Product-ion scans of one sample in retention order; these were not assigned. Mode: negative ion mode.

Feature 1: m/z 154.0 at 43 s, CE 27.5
93.0 1
108.1 1
109.0 2
110.0 2
118.1 1
136.0 20
137.0 20
154.0 100

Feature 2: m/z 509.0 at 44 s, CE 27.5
166.9 100

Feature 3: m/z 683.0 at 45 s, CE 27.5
280.9 7
340.4 14
341.0 100
502.8 12
623.0 18

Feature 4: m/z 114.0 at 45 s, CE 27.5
114.1 100

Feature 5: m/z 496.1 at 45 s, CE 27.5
154.0 100
161.0 9
178.9 5
341.0 14

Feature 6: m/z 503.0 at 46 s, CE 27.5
178.9 12
221.1 20
263.1 11
280.9 28
425.0 100
484.3 6
485.0 60

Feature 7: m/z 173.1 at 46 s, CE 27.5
131.0 100
156.0 14

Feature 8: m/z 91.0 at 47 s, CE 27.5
59.0 2
70.9 4
89.0 2
91.1 100

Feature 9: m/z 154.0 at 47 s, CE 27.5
93.1 2
108.2 3
109.0 4
110.1 3
118.1 2
136.0 34
136.9 35
154.0 100

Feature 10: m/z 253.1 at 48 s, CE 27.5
87.0 6
89.0 24
91.0 13
100.9 42
113.0 25
118.9 35
130.9 12
143.0 36
149.1 7
150.9 14
160.9 47
179.0 100

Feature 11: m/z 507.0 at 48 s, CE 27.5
253.2 100

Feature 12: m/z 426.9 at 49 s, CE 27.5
131.1 5
173.0 100

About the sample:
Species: Rattus norvegicus
MS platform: Thermo Q Exactive Orbitrap
Method: negative mode, reversed phase C18-PFP
Material: brain tissue
Run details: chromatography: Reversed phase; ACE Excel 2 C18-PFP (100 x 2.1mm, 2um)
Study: Cocaine administration and withdrawal
